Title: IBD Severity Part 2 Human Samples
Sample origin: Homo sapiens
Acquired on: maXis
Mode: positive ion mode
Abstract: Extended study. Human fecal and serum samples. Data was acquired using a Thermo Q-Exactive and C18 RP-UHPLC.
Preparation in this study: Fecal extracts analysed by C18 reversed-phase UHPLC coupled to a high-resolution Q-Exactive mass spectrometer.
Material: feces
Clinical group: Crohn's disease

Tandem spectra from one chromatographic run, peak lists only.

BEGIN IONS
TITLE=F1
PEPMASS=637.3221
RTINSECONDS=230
110.072 4
343.165 45
344.172 100
345.176 22
346.178 4
469.255 19
470.262 9
512.238 19
633.840 3
637.322 38
END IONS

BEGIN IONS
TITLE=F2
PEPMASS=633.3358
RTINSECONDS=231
227.175 12
239.151 7
350.204 7
383.185 7
469.264 9
510.243 12
616.880 7
630.326 17
631.350 8
633.340 100
END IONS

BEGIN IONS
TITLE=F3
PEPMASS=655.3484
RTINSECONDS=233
133.082 7
177.108 7
180.100 9
229.156 15
311.082 7
329.153 6
652.343 20
652.833 13
653.313 9
655.353 100
END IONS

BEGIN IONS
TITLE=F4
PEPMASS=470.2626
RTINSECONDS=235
110.069 26
156.077 36
166.085 21
180.102 16
285.161 15
344.175 43
345.181 100
346.183 28
468.308 15
470.264 41
END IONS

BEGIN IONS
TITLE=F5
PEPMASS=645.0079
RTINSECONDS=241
470.220 41
485.233 40
500.240 91
501.243 44
502.251 45
592.320 68
622.022 81
623.033 45
625.325 100
645.009 42
END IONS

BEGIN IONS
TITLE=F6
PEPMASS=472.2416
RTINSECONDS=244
86.094 7
124.076 8
168.062 11
179.096 3
180.101 100
181.104 13
303.167 10
304.172 4
347.158 11
348.162 6
END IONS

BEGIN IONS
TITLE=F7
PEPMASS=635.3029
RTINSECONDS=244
121.083 16
180.102 12
226.119 11
229.158 15
267.173 12
343.126 22
355.162 10
510.226 100
511.227 26
633.304 10
END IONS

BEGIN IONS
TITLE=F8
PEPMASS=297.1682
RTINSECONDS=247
83.084 32
124.074 42
125.081 24
126.090 59
164.070 28
225.136 16
271.141 22
283.145 16
285.158 100
286.162 23
END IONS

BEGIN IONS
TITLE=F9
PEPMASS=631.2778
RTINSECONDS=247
343.165 15
344.171 16
400.132 11
401.141 17
506.198 100
507.205 28
508.211 14
524.204 30
615.318 13
631.283 56
END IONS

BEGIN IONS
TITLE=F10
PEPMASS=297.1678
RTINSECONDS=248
83.084 31
124.073 21
125.081 27
126.089 68
164.069 31
166.086 39
180.100 21
225.134 28
285.159 100
286.162 26
END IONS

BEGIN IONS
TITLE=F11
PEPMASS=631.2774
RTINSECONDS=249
383.128 37
401.138 62
506.193 40
508.212 100
509.220 32
526.221 23
595.343 20
617.335 18
629.259 19
631.279 33
END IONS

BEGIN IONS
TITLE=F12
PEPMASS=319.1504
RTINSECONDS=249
83.084 100
124.074 29
126.090 98
134.099 22
206.048 25
218.047 29
224.056 25
236.060 28
242.068 21
254.071 28
END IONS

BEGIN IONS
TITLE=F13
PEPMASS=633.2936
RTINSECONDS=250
70.064 12
383.123 31
401.138 92
508.211 100
509.209 26
526.224 17
527.231 14
595.355 14
631.278 13
633.294 68
END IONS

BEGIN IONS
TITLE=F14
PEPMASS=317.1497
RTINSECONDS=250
83.085 49
110.059 18
125.085 21
126.090 100
224.060 40
236.057 32
242.071 20
254.072 18
255.111 18
315.180 17
END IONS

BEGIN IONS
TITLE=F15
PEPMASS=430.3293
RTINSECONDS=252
100.074 11
124.074 7
128.069 35
159.116 7
161.134 8
162.918 6
166.082 6
236.058 7
255.208 9
430.333 100
END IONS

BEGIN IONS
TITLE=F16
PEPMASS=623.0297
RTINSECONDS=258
393.970 16
413.979 10
415.971 12
455.987 11
475.996 18
477.990 35
540.006 82
541.010 8
558.016 23
623.031 100
END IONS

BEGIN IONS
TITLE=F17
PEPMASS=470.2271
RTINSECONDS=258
120.081 4
166.083 4
168.099 4
180.100 11
285.121 5
327.136 6
344.179 5
345.143 100
346.147 35
360.939 4
END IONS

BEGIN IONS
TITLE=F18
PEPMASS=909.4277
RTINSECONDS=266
80.946 6
509.661 7
909.422 100
END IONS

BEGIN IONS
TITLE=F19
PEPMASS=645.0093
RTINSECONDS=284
133.084 33
180.102 100
181.105 21
303.173 44
305.186 35
400.224 21
624.311 22
642.295 23
643.326 47
645.012 73
END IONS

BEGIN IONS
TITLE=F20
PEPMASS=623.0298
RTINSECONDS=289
393.969 11
413.972 9
415.974 10
455.986 12
475.993 14
477.989 34
540.005 78
541.003 7
558.018 21
623.031 100
END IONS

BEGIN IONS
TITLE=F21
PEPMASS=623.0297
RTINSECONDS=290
393.971 12
415.972 10
455.986 14
475.993 14
477.989 27
500.240 8
540.005 78
541.009 8
558.017 24
623.033 100
END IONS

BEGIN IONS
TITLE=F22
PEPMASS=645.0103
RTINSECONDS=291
180.102 100
305.184 76
393.165 27
500.223 28
527.179 40
527.312 32
642.324 31
643.280 34
643.316 37
645.015 74
END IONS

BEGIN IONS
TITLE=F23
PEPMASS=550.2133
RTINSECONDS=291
411.221 26
429.231 46
430.233 12
447.242 100
448.246 24
509.187 58
527.198 98
528.200 18
545.210 29
546.209 14
END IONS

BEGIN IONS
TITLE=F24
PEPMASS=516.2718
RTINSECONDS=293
103.036 4
142.937 27
162.111 100
163.112 9
313.156 9
395.255 23
396.255 9
397.266 4
457.197 16
458.209 7
END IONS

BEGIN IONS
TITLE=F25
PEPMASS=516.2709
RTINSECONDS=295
142.937 100
144.933 6
162.111 30
163.110 6
395.254 26
397.259 6
419.265 4
434.275 4
458.207 4
462.259 4
END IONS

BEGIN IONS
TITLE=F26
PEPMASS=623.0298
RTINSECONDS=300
89.058 13
393.972 16
415.974 13
455.988 17
465.228 12
475.997 17
477.989 39
540.005 100
558.016 31
623.033 96
END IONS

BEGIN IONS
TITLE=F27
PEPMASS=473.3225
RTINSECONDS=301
95.087 8
107.085 9
147.113 6
177.162 5
189.169 5
218.202 5
414.332 14
456.379 5
471.310 5
473.324 100
END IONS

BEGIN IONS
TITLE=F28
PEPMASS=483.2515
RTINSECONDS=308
103.038 5
130.990 3
162.111 100
163.115 14
289.189 4
322.145 7
353.205 3
424.178 11
END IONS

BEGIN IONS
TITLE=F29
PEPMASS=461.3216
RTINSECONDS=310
103.036 5
143.086 11
162.111 100
163.116 15
252.144 11
298.145 11
300.143 8
400.180 9
459.352 5
461.323 11
END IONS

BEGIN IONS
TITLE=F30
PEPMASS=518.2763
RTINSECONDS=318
339.268 10
395.225 21
413.235 65
414.237 17
431.247 100
432.248 27
449.257 66
450.257 13
453.259 7
467.269 13
END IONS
